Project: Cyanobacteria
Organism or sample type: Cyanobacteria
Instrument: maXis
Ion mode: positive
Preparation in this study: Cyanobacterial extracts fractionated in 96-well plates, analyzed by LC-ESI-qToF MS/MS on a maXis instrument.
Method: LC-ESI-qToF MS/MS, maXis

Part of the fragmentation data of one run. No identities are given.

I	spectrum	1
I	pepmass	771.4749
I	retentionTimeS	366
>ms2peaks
1) 111.0302   12
2) 125.0605   9
3) 149.0902   8
4) 171.1207   8
5) 177.0263   11
6) 179.1431   10
7) 246.1253   8
8) 247.2051   9
9) 275.1435   9
10) 319.2305   9
11) 325.1752   8
12) 372.0809   8
13) 379.2600   8
14) 389.1730   8
15) 400.2206   8
16) 410.9628   8
17) 427.1288   8
18) 454.3734   9
19) 459.2996   9
20) 475.3043   9
21) 492.2104   9
22) 504.2670   12
23) 505.1613   8
24) 557.3181   8
25) 618.6378   9
26) 678.2967   8
27) 767.5264   10
28) 771.4839   100
END

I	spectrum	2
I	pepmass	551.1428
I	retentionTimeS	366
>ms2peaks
1) 158.9645   6
2) 173.0790   5
3) 174.0518   5
4) 192.0075   5
5) 193.0780   6
6) 220.0470   5
7) 229.1320   5
8) 244.1199   5
9) 259.9611   6
10) 260.1055   5
11) 274.1209   7
12) 284.1982   8
13) 288.1147   9
14) 289.1063   5
15) 302.1316   6
16) 319.2767   7
17) 335.2366   6
18) 340.1229   6
19) 434.1544   6
20) 439.1993   18
21) 440.1467   5
22) 440.2041   8
23) 441.2138   9
24) 453.1736   6
25) 473.1698   6
26) 505.1434   11
27) 531.0134   6
28) 551.1488   100
END

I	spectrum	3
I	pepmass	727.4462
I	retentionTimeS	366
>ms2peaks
1) 133.0915   95
2) 137.0631   86
3) 157.0681   74
4) 165.1183   67
5) 193.1250   81
6) 224.0121   91
7) 241.1715   72
8) 244.1168   78
9) 249.1365   76
10) 259.0024   83
11) 259.1078   72
12) 259.1402   88
13) 285.1436   79
14) 287.1435   74
15) 342.2036   84
16) 375.1914   72
17) 375.2589   67
18) 380.2839   72
19) 411.2130   100
20) 413.2577   74
21) 419.2268   67
22) 458.2040   76
23) 465.1576   100
24) 473.1978   86
25) 525.1864   66
26) 607.3484   78
27) 680.3925   69
28) 725.3546   66
END

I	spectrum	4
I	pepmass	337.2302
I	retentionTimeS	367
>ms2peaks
1) 91.0161   8
2) 102.9977   9
3) 124.0543   8
4) 137.0643   7
5) 148.0852   8
6) 149.0936   100
7) 150.0972   8
8) 151.0716   8
9) 165.0493   8
10) 167.1024   9
11) 177.1232   7
12) 194.1268   26
13) 197.1536   7
14) 222.1589   15
15) 232.0879   7
16) 235.1107   7
17) 241.1251   8
18) 250.1532   10
19) 263.1613   26
20) 264.2068   7
21) 279.1626   7
22) 279.2363   10
23) 292.2330   12
24) 319.2215   35
25) 320.2305   8
26) 335.1290   8
27) 335.1924   9
28) 335.2169   13
END

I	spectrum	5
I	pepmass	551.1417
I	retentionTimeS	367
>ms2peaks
1) 183.1317   5
2) 192.0091   9
3) 194.0111   5
4) 195.0993   5
5) 221.2266   4
6) 223.1699   5
7) 234.0551   9
8) 235.0506   5
9) 242.1508   10
10) 256.1732   5
11) 267.1697   5
12) 271.0813   5
13) 271.1436   5
14) 273.1483   6
15) 274.0908   4
16) 276.0951   5
17) 293.2940   5
18) 301.1550   4
19) 316.1724   5
20) 425.1820   7
21) 439.2019   18
22) 439.2353   6
23) 440.2020   8
24) 441.2258   8
25) 453.1602   5
26) 472.1856   6
27) 537.6984   5
28) 551.1484   100
END

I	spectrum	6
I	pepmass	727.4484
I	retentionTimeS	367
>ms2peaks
1) 139.0063   5
2) 172.9899   5
3) 190.0588   5
4) 215.1382   5
5) 217.1045   5
6) 218.1057   5
7) 239.0927   5
8) 248.1416   6
9) 278.1061   7
10) 289.1435   7
11) 292.1396   5
12) 296.0957   5
13) 301.1389   5
14) 339.1985   5
15) 394.2228   5
16) 395.2905   5
17) 399.3093   5
18) 413.2779   5
19) 415.1777   5
20) 426.2654   5
21) 442.2495   5
22) 449.2923   5
23) 603.2645   6
24) 658.5682   5
25) 663.4243   5
26) 720.8641   5
27) 724.0417   5
28) 727.4578   100
END

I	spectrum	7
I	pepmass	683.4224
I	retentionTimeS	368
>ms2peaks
1) 97.1015   64
2) 124.1385   100
3) 164.1249   80
4) 191.0685   67
5) 199.0866   64
6) 244.1105   80
7) 254.0772   73
8) 271.1599   61
9) 275.1269   76
10) 280.1207   70
11) 281.2416   77
12) 290.1088   65
13) 294.2184   71
14) 301.1447   61
15) 319.2269   86
16) 335.1200   71
17) 369.2147   71
18) 373.1490   71
19) 375.1817   92
20) 402.2179   64
21) 404.1922   80
22) 408.1392   64
23) 469.2272   79
24) 475.1046   64
25) 542.3096   79
26) 598.2641   83
27) 621.2245   61
28) 681.3947   92
END

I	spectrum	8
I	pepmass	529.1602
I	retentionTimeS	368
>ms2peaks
1) 98.9934   8
2) 128.9828   11
3) 135.0789   8
4) 135.1164   22
5) 154.0415   8
6) 163.1113   100
7) 164.1137   30
8) 175.1458   8
9) 180.9886   8
10) 182.0228   8
11) 185.0327   8
12) 193.0686   16
13) 246.1266   8
14) 275.0589   15
15) 276.1612   8
16) 278.1183   21
17) 279.1060   10
18) 280.1167   9
19) 292.0834   9
20) 310.0848   9
21) 334.1751   9
22) 342.0550   8
23) 344.0876   9
24) 369.2147   9
25) 390.0685   22
26) 414.1581   21
27) 415.1649   8
28) 529.1674   31
END

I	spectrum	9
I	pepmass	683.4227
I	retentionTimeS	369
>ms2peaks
1) 91.0579   6
2) 159.1126   5
3) 163.0074   4
4) 167.0703   4
5) 183.1182   4
6) 204.1423   4
7) 243.1171   4
8) 244.1602   5
9) 251.1669   4
10) 251.2142   5
11) 255.0871   4
12) 257.1543   4
13) 282.1167   4
14) 295.0110   4
15) 329.2117   5
16) 334.1951   4
17) 346.6768   5
18) 359.1534   4
19) 359.2296   4
20) 391.1976   5
21) 403.2404   8
22) 419.2391   5
23) 477.2110   4
24) 489.1677   4
25) 623.1159   5
26) 675.6089   5
27) 680.1535   5
28) 683.4327   100
END

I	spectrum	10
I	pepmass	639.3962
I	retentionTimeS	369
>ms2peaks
1) 133.1396   9
2) 157.0805   8
3) 191.0695   13
4) 191.1056   9
5) 215.0331   8
6) 246.1079   8
7) 257.0554   8
8) 257.1061   10
9) 260.1536   10
10) 261.0417   8
11) 286.1426   8
12) 301.1437   14
13) 302.1509   9
14) 326.0407   8
15) 326.1701   9
16) 331.2263   17
17) 359.2147   37
18) 360.2171   11
19) 361.2249   10
20) 363.2482   20
21) 364.2575   8
22) 380.1480   8
23) 399.2098   9
24) 473.1933   8
25) 522.2803   8
26) 553.2962   9
27) 636.4719   9
28) 639.4049   100
END

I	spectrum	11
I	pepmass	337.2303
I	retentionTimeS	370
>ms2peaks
1) 149.0938   21
2) 194.1256   8
3) 235.1306   100
4) 236.1332   14
5) 263.1616   6
6) 275.1139   5
7) 319.2275   9
8) 337.2343   42
END

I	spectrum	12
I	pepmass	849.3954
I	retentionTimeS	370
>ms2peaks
1) 146.0992   7
2) 161.0540   8
3) 179.0580   8
4) 220.9515   7
5) 231.0916   8
6) 248.1449   7
7) 263.1253   7
8) 311.1602   8
9) 312.2179   8
10) 367.2335   9
11) 375.0432   7
12) 389.1614   7
13) 395.2473   7
14) 409.0125   7
15) 419.2227   8
16) 422.2522   8
17) 434.2749   7
18) 450.1790   10
19) 461.2384   7
20) 492.1917   7
21) 504.2449   7
22) 689.7385   9
23) 784.9879   9
24) 807.3897   8
25) 845.5036   11
26) 846.5012   13
27) 847.5206   15
28) 849.4052   100
END

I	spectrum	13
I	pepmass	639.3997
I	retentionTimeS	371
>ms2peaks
1) 119.0863   53
2) 137.0446   42
3) 145.1026   51
4) 155.0170   51
5) 156.9460   38
6) 165.1338   67
7) 179.0447   68
8) 199.1148   38
9) 220.0915   51
10) 239.0928   61
11) 257.1105   49
12) 287.1065   47
13) 307.1672   45
14) 341.1999   41
15) 343.1913   46
16) 345.2185   58
17) 359.2155   100
18) 363.2135   89
19) 363.2424   57
20) 364.2404   46
21) 375.1935   51
22) 419.2274   44
23) 479.1873   47
24) 493.7657   40
25) 519.2512   53
26) 540.3049   42
27) 553.3009   57
28) 616.7436   43
END

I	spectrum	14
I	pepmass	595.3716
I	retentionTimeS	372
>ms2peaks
1) 135.1153   8
2) 144.0831   11
3) 145.0355   7
4) 145.1018   7
5) 196.1324   8
6) 211.1374   8
7) 235.0754   7
8) 255.1288   7
9) 270.1779   8
10) 280.1116   8
11) 281.1652   9
12) 314.1729   9
13) 315.2074   11
14) 319.2286   8
15) 337.0616   7
16) 347.2594   7
17) 348.1761   10
18) 361.1671   8
19) 395.2357   8
20) 403.0491   7
21) 471.2261   8
22) 479.2791   8
23) 493.2134   7
24) 529.1445   7
25) 541.3605   8
26) 592.1710   7
27) 593.3553   8
28) 595.3774   100
END

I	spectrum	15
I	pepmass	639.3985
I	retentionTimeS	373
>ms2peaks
1) 109.0635   74
2) 138.0295   69
3) 164.1250   82
4) 175.0142   97
5) 177.1084   64
6) 189.0340   76
7) 194.1026   71
8) 199.0951   79
9) 248.0821   81
10) 257.1268   76
11) 290.0987   82
12) 291.0691   66
13) 299.1585   71
14) 302.1230   93
15) 319.2269   64
16) 322.2079   93
17) 337.2350   76
18) 363.8914   100
19) 369.2033   69
20) 375.1934   74
21) 417.2202   82
22) 450.1788   71
23) 481.1148   66
24) 504.2491   66
25) 511.1554   74
26) 577.2080   71
27) 630.8458   100
28) 636.3566   66
END

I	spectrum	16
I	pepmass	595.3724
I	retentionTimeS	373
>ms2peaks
1) 142.0618   7
2) 149.0635   9
3) 156.0744   8
4) 165.1311   7
5) 193.1582   6
6) 209.0831   7
7) 239.1543   7
8) 239.1820   6
9) 244.1230   6
10) 250.1239   6
11) 257.1033   6
12) 257.1320   8
13) 258.1927   7
14) 276.1910   6
15) 315.1541   8
16) 331.1314   7
17) 398.2084   7
18) 431.1199   9
19) 437.1496   7
20) 469.2417   12
21) 493.2084   6
22) 509.1819   7
23) 510.2596   6
24) 577.7054   6
25) 578.3132   9
26) 593.1442   6
27) 593.4409   7
28) 595.3812   100
END

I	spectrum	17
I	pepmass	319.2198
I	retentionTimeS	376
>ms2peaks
1) 64.9080   8
2) 93.0688   9
3) 103.0563   7
4) 105.0663   13
5) 109.1030   7
6) 123.1206   10
7) 129.0742   9
8) 133.1145   8
9) 151.9938   8
10) 155.0889   6
11) 162.9796   7
12) 173.1236   7
13) 219.1298   7
14) 220.1741   6
15) 227.0546   6
16) 227.1629   6
17) 233.0077   7
18) 242.9769   8
19) 245.2285   8
20) 255.2207   8
21) 256.2042   6
22) 275.1964   6
23) 283.2077   6
24) 301.2088   8
25) 302.2199   6
26) 317.1217   7
27) 317.2167   5
28) 319.2244   100
END

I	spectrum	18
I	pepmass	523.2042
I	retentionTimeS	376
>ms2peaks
1) 128.0631   6
2) 138.0379   14
3) 145.0857   6
4) 152.9842   6
5) 179.1725   7
6) 196.0402   6
7) 207.1321   6
8) 208.1143   6
9) 209.0410   6
10) 211.0013   6
11) 222.1305   6
12) 240.0570   7
13) 246.1310   20
14) 248.1354   6
15) 263.1559   9
16) 264.1422   13
17) 278.1073   8
18) 286.1562   6
19) 295.1308   11
20) 311.1124   7
21) 317.1749   6
22) 326.2026   7
23) 327.2027   6
24) 411.2406   23
25) 413.2295   6
26) 430.2814   6
27) 452.1954   6
28) 523.2097   100
END

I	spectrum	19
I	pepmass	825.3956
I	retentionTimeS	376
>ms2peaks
1) 156.0869   22
2) 177.0925   21
3) 182.0264   26
4) 203.9178   21
5) 257.1480   22
6) 261.1466   22
7) 270.1940   22
8) 271.1246   24
9) 290.1191   21
10) 293.1339   23
11) 299.1965   22
12) 313.1821   22
13) 327.1595   22
14) 333.9479   22
15) 344.2502   28
16) 379.1709   23
17) 433.2177   23
18) 439.2008   30
19) 443.2505   27
20) 460.9049   24
21) 471.1652   24
22) 479.2558   21
23) 491.1685   25
24) 505.1552   100
25) 563.3582   23
26) 682.1745   26
27) 797.4193   22
28) 798.4121   28
END

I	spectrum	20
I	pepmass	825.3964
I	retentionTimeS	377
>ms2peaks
1) 147.1210   21
2) 190.1230   32
3) 271.1731   24
4) 279.1461   24
5) 302.1264   21
6) 328.2092   26
7) 330.2273   35
8) 341.2184   43
9) 342.9146   21
10) 343.2372   73
11) 344.2423   29
12) 407.1805   24
13) 408.1892   43
14) 409.1967   100
15) 439.2004   33
16) 495.1640   24
17) 505.1578   63
18) 506.1614   44
19) 507.1617   40
20) 666.4525   22
21) 689.7485   21
22) 695.4474   22
23) 709.4177   29
24) 710.4349   33
25) 797.4064   26
26) 798.4175   32
27) 799.4086   22
28) 805.3885   22
END

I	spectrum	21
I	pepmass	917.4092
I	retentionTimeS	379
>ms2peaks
1) 97.0075   55
2) 153.0486   56
3) 173.0215   48
4) 194.1138   52
5) 197.0811   48
6) 199.1233   59
7) 204.1396   47
8) 213.1055   57
9) 226.9486   47
10) 232.1404   60
11) 242.9177   56
12) 257.0109   62
13) 259.2012   64
14) 299.1002   53
15) 322.2355   48
16) 387.1968   59
17) 419.1921   83
18) 449.2167   51
19) 483.2915   49
20) 543.1074   56
21) 612.7562   52
22) 779.2991   53
23) 826.5666   58
24) 855.7627   48
25) 869.3372   75
26) 899.3589   49
27) 899.4084   100
28) 900.3219   48
END

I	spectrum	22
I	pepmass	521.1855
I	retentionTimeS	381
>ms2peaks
1) 192.0071   5
2) 206.0979   4
3) 208.0397   4
4) 210.0339   4
5) 261.1434   5
6) 274.1013   4
7) 278.0996   5
8) 288.1022   4
9) 288.2103   4
10) 289.1064   4
11) 301.2000   4
12) 317.1310   6
13) 324.8919   4
14) 353.2374   4
15) 358.2075   4
16) 387.1721   4
17) 398.2125   4
18) 401.2008   4
19) 422.2848   4
20) 427.1948   4
21) 441.2156   5
22) 457.8975   4
23) 470.8283   4
24) 474.1812   4
25) 475.2784   4
26) 484.1450   4
27) 515.2180   4
28) 521.1918   100
END

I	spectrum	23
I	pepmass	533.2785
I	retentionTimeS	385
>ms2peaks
1) 138.0325   9
2) 139.0415   7
3) 201.0856   4
4) 234.1118   4
5) 248.1463   100
6) 249.1507   18
7) 250.1428   5
8) 293.1188   5
9) 295.1239   5
10) 433.1998   29
11) 434.2058   10
12) 435.2016   11
13) 451.2065   16
14) 452.2080   9
15) 490.1765   4
16) 533.2858   4
END

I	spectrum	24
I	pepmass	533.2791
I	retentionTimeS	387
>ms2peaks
1) 248.1465   100
2) 249.1483   16
3) 415.1852   4
4) 433.1967   23
5) 434.1981   6
6) 451.2081   14
7) 452.2134   6
8) 533.2861   6
END

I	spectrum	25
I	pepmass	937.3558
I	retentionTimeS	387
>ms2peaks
1) 139.0158   5
2) 201.1139   4
3) 271.2257   5
4) 277.0800   5
5) 288.1158   5
6) 298.1682   5
7) 402.1983   6
8) 419.2137   5
9) 425.1767   4
10) 427.1907   7
11) 439.2043   7
12) 453.1663   35
13) 454.1712   10
14) 459.1805   6
15) 471.1723   44
16) 472.1811   12
17) 473.1613   8
18) 488.1717   7
19) 489.1859   100
20) 490.1883   32
21) 490.7101   5
22) 491.1846   17
23) 493.1823   5
24) 498.2473   4
25) 521.1523   12
26) 593.7750   5
27) 762.7859   5
28) 821.4382   5
END

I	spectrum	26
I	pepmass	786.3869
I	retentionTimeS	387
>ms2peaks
1) 121.1016   11
2) 154.1213   12
3) 155.9602   11
4) 169.0961   11
5) 177.0768   12
6) 184.1344   29
7) 185.0735   15
8) 185.1367   11
9) 213.1014   12
10) 248.1454   100
11) 249.1486   32
12) 278.1044   43
13) 295.1298   33
14) 306.2024   15
15) 319.8284   12
16) 331.1787   11
17) 332.1139   11
18) 368.1885   13
19) 385.2313   19
20) 399.1978   11
21) 416.0952   11
22) 417.2036   77
23) 418.2022   15
24) 419.2133   29
25) 433.1992   26
26) 493.9295   11
27) 768.3701   11
28) 786.3948   59
END

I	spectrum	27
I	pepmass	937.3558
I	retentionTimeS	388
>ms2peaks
1) 426.1954   4
2) 439.1987   6
3) 453.1657   20
4) 471.1736   49
5) 472.1784   15
6) 473.1723   5
7) 489.1855   100
8) 490.1889   41
9) 491.1838   10
10) 492.1845   5
11) 521.1589   10
END

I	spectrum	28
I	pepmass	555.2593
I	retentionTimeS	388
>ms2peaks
1) 148.0424   7
2) 156.9810   6
3) 161.0973   6
4) 163.0890   6
5) 207.1194   6
6) 226.9503   6
7) 236.0773   6
8) 237.0692   5
9) 245.1101   6
10) 253.1227   6
11) 263.7683   7
12) 270.1309   13
13) 272.1149   6
14) 299.1933   5
15) 320.9258   7
16) 331.2187   6
17) 333.1268   6
18) 344.1656   7
19) 398.0937   6
20) 417.2329   7
21) 423.5131   6
22) 436.1810   6
23) 473.1913   100
24) 474.1949   16
25) 475.1789   10
26) 509.1915   6
27) 537.1362   6
28) 550.9048   6
END

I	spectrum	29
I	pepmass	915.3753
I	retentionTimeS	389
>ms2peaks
1) 121.1192   6
2) 135.1153   8
3) 138.0952   6
4) 147.1163   12
5) 149.0969   7
6) 150.0959   9
7) 160.1111   6
8) 165.1278   24
9) 166.1244   9
10) 182.0642   11
11) 195.0873   9
12) 280.1352   23
13) 281.1310   67
14) 295.1413   6
15) 302.2129   8
16) 310.0969   6
17) 332.1697   7
18) 403.2025   15
19) 417.2236   17
20) 419.2145   7
21) 449.1934   21
22) 450.1967   11
23) 465.1863   100
24) 466.1931   55
25) 467.1851   13
26) 468.1870   7
27) 760.8306   6
28) 898.3886   8
END

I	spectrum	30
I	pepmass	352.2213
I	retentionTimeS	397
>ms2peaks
1) 59.9089   8
2) 105.0736   11
3) 106.0724   10
4) 128.0631   10
5) 131.0899   8
6) 138.0903   10
7) 144.0591   8
8) 145.0996   9
9) 159.1151   9
10) 165.1004   8
11) 168.1035   9
12) 170.0925   8
13) 171.1181   10
14) 173.1330   7
15) 174.1328   8
16) 193.1195   10
17) 195.0966   8
18) 221.1171   8
19) 230.1122   8
20) 243.1537   9
21) 251.1638   8
22) 290.1902   8
23) 300.2404   8
24) 331.3052   8
25) 334.2243   12
26) 349.1754   13
27) 350.1851   15
28) 352.2253   100
END
